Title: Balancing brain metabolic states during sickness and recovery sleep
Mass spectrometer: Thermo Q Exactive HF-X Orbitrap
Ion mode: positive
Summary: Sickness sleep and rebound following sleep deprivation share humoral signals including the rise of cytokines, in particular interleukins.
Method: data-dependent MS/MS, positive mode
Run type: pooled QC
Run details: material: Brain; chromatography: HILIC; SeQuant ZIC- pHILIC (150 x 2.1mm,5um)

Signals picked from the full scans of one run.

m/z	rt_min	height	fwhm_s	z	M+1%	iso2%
124.0869	10.44	2.8e6	5	-	-	-
589.0436	10.44	8.5e5	8	1	18	-
580.9727	10.44	7.2e5	9	1	14	-
502.9858	10.44	4.2e5	8	-	-	-
584.0881	10.45	2.4e6	8	1	16	4
97.0284	10.45	8.8e5	9	-	-	-
426.9909	10.45	6.1e5	10	-	-	-
113.1073	10.46	3.0e6	23	1	5	-
157.1335	10.46	1.6e6	22	1	10	-
291.1295	10.48	2.7e6	7	1	10	-
147.0763	10.49	3.0e6	5	-	-	-
125.0709	10.52	1.8e6	25	-	-	-
212.0987	10.52	1.2e6	5	-	-	-
212.1021	10.52	5.0e5	4	-	-	-
262.0503	10.52	3.7e5	22	-	-	-
118.0862	10.54	7.2e6	19	-	-	-
194.0844	10.54	5.0e6	66	-	-	-
171.1127	10.54	4.0e6	97	-	-	-
124.0869	10.54	2.9e6	7	-	-	-
427.0945	10.54	1.1e6	8	1	14	-
346.1256	10.54	5.3e5	9	-	-	-
431.1017	10.55	5.7e6	8	1	9	9
386.0466	10.55	1.8e6	9	1	9	-
422.0353	10.55	1.1e6	12	1	13	-
529.9717	10.55	8.8e5	8	-	-	-
529.9843	10.55	8.8e5	8	1	12	-
540.0286	10.55	8.3e5	10	-	-	-
212.1009	10.55	5.5e5	41	-	-	-
871.0598	10.55	4.8e5	7	1	26	-
768.0665	10.55	4.5e5	7	-	-	-
563.9221	10.55	4.5e5	9	1	43	31
683.9663	10.55	3.5e5	8	-	-	-
487.0213	10.55	3.5e5	9	-	-	-
152.0566	10.57	6.3e6	9	1	5	-
727.1223	10.57	1.1e6	6	1	26	-
442.0419	10.57	4.4e5	9	-	-	-
213.0947	10.57	3.7e5	32	-	-	-
538.0828	10.59	4.7e5	8	-	-	-
124.0869	10.64	2.8e6	7	-	-	-
243.0739	10.65	1.2e6	10	-	-	-
152.1281	10.67	4.4e6	26	-	-	-
242.6417	10.67	2.2e6	9	2	22	-
372.5445	10.68	4.8e5	8	-	-	-
114.0662	10.69	5.6e6	19	-	-	-
283.0186	10.69	2.9e6	7	1	6	-
98.9841	10.69	2.6e6	10	-	-	-
127.0389	10.69	2.0e6	7	1	5	-
225.0157	10.69	2.0e6	7	-	-	-
744.0819	10.69	8.2e5	6	1	20	-
243.0262	10.69	6.2e5	8	-	-	-
458.9823	10.69	3.9e5	7	-	-	-
298.9925	10.69	3.7e5	6	-	-	-
278.0632	10.71	3.2e6	8	1	5	-
521.0661	10.71	1.1e6	5	1	16	-
207.0052	10.71	8.2e5	7	-	-	-
339.0138	10.71	4.4e5	7	-	-	-
261.0367	10.72	7.7e6	8	1	6	1
205.0024	10.72	4.7e5	6	-	-	-
234.0769	10.72	4.2e5	37	-	-	-
114.0661	10.74	5.3e6	23	-	-	-
212.0983	10.74	1.0e6	3	-	-	-
156.9906	10.74	8.0e5	35	-	-	-
205.1181	10.74	4.7e5	7	-	-	-
375.1141	10.74	3.6e5	7	-	-	-
118.0861	10.75	6.9e6	4	-	-	-
327.0794	10.75	6.6e6	4	1	9	-
408.1606	10.75	2.1e6	4	1	17	-
437.0003	10.75	2.0e6	8	1	8	-
263.0870	10.75	1.7e6	8	1	12	-
343.0533	10.75	1.6e6	4	-	-	-
631.1696	10.75	1.2e6	4	-	-	-
84.0443	10.77	4.7e6	4	-	-	-
102.0549	10.77	1.6e6	6	-	-	-
350.1552	10.77	1.4e6	6	1	15	-
374.9165	10.77	1.0e6	5	-	-	-
394.8906	10.77	6.0e5	3	-	-	-
212.0894	10.77	5.0e5	28	-	-	-
269.0765	10.77	4.1e5	7	-	-	-
404.0249	10.77	3.7e5	6	-	-	-
306.0948	10.77	3.5e5	9	-	-	-
287.0869	10.78	1.9e6	6	-	-	-
552.8440	10.78	1.4e6	3	-	-	-
176.9511	10.78	8.3e5	3	-	-	-
241.0815	10.78	6.6e5	6	-	-	-
76.2730	10.78	6.3e5	6	-	-	-
550.8802	10.78	5.9e5	3	-	-	-
657.0249	10.78	5.6e5	6	-	-	-
728.8074	10.78	5.4e5	3	-	-	-
76.2737	10.78	4.5e5	6	-	-	-
710.3624	10.78	4.4e5	6	-	-	-
536.8841	10.78	4.0e5	5	-	-	-
245.0766	10.78	3.5e5	5	-	-	-
621.4418	10.80	7.6e5	5	-	-	-
158.0447	10.80	6.2e5	11	-	-	-
88.0392	10.80	5.2e5	3	-	-	-
176.9521	10.82	7.1e6	3	-	-	-
176.9655	10.82	5.7e6	9	-	-	-
193.9919	10.82	2.4e6	5	-	-	-
176.9627	10.82	1.4e6	10	-	-	-
621.5679	10.82	7.9e5	7	-	-	-
187.0002	10.82	7.8e5	7	-	-	-
123.0402	10.82	5.9e5	49	-	-	-
80.9729	10.82	4.0e5	4	-	-	-
176.9769	10.84	3.7e6	12	-	-	-
193.9754	10.84	2.7e6	12	-	-	-
176.9642	10.84	2.5e6	5	-	-	-
239.9668	10.84	2.1e6	16	-	-	-
140.0106	10.84	1.7e6	21	-	-	-
176.9611	10.84	1.3e6	7	-	-	-
193.9897	10.84	9.7e5	5	-	-	-
220.0018	10.84	8.0e5	11	-	-	-
290.9435	10.84	5.8e5	20	-	-	-
352.9099	10.84	5.4e5	12	-	-	-
212.0698	10.84	4.5e5	33	-	-	-
761.7799	10.84	4.4e5	9	-	-	-
164.0667	10.84	4.4e5	4	-	-	-
140.9493	10.84	3.9e5	5	-	-	-
352.9245	10.85	4.1e6	12	-	-	-
352.9218	10.85	4.0e6	14	-	-	-
415.9305	10.85	3.6e6	12	1	20	22
193.9924	10.85	3.2e6	9	-	-	-
352.8815	10.85	2.9e6	5	-	-	-
315.9413	10.85	2.7e6	15	-	-	-
257.9773	10.85	2.5e6	19	-	-	-
352.9910	10.85	2.2e6	5	-	-	-
176.9796	10.85	1.9e6	6	-	-	-
282.9909	10.85	1.7e6	13	-	-	-
176.2866	10.85	1.7e6	13	-	-	-
177.6595	10.85	1.6e6	13	-	-	-
194.9946	10.85	1.5e6	17	-	-	-
194.0180	10.85	1.4e6	5	-	-	-
450.8786	10.85	1.2e6	10	-	-	-
273.9170	10.85	1.1e6	13	-	-	-
316.9389	10.85	1.1e6	10	-	-	-
706.8662	10.85	9.6e5	9	-	-	-
351.0096	10.85	9.6e5	11	-	-	-
352.9596	10.85	8.7e5	9	-	-	-
354.8757	10.85	8.4e5	11	-	-	-
902.7948	10.85	7.6e5	14	-	-	-
760.7819	10.85	4.5e5	9	-	-	-
217.9714	10.85	4.3e5	9	-	-	-
550.8679	10.86	5.4e6	9	1	16	-
374.9040	10.86	3.1e6	12	1	18	18
95.9965	10.86	2.3e6	8	-	-	-
726.8310	10.86	1.6e6	10	-	-	-
585.8156	10.86	1.4e6	10	1	32	-
721.8886	10.86	6.4e5	9	-	-	-
213.0940	10.86	4.5e5	12	-	-	-
95.9953	10.86	4.3e5	5	-	-	-
710.5052	10.86	4.1e5	7	-	-	-
239.1007	10.86	4.0e5	12	-	-	-
259.9751	10.86	3.9e5	5	-	-	-
880.8257	10.88	7.1e6	12	1	9	-
88.2330	10.88	4.4e6	11	-	-	-
392.9145	10.88	2.1e6	12	-	-	-
314.9435	10.88	2.1e6	16	-	-	-
177.6571	10.88	1.7e6	6	-	-	-
409.8518	10.88	1.6e6	12	-	-	-
176.2890	10.88	1.6e6	7	-	-	-
584.8178	10.88	1.3e6	6	-	-	-
408.8543	10.88	1.1e6	12	-	-	-
354.8694	10.88	9.3e5	11	-	-	-
132.2228	10.88	7.4e5	10	-	-	-
132.2243	10.88	6.6e5	12	-	-	-
157.9884	10.88	3.6e5	36	-	-	-
545.9250	10.89	1.4e6	7	-	-	-
281.9940	10.89	1.1e6	12	-	-	-
97.0049	10.89	9.9e5	8	-	-	-
710.0765	10.89	8.9e5	8	-	-	-
351.0155	10.89	8.4e5	11	-	-	-
193.2137	10.89	6.0e5	10	-	-	-
238.0377	10.89	5.7e5	8	-	-	-
274.9147	10.89	5.2e5	19	-	-	-
251.0463	10.89	4.8e5	15	-	-	-
78.3165	10.89	4.4e5	12	-	-	-
136.1049	10.89	4.3e5	24	-	-	-
78.3171	10.89	4.2e5	5	-	-	-
88.2322	10.90	5.5e6	12	-	-	-
193.9927	10.90	2.7e6	15	-	-	-
194.0191	10.90	2.5e6	12	-	-	-
393.9193	10.90	1.1e6	12	-	-	-
709.7892	10.90	9.8e5	9	-	-	-
275.9125	10.90	4.5e5	18	-	-	-
414.8478	10.90	3.6e5	10	-	-	-
194.0029	10.91	3.1e6	12	1	15	-
530.9026	10.91	2.9e6	13	-	-	-
352.9865	10.91	2.5e6	11	-	-	-
352.8788	10.91	2.3e6	8	-	-	-
449.8806	10.91	1.1e6	12	-	-	-
276.1955	10.91	7.2e5	9	-	-	-
528.9219	10.91	5.6e5	11	-	-	-
410.8500	10.91	5.3e5	8	-	-	-
370.9651	10.91	4.5e5	7	-	-	-
87.0440	10.91	3.6e5	15	-	-	-
176.9756	10.93	7.7e6	18	-	-	-
621.1919	10.93	7.9e5	6	2	49	-
291.0818	10.93	3.8e5	9	-	-	-
194.9816	10.94	2.8e6	17	-	-	-
376.8927	10.94	2.7e6	21	-	-	-
352.8837	10.94	1.9e6	4	-	-	-
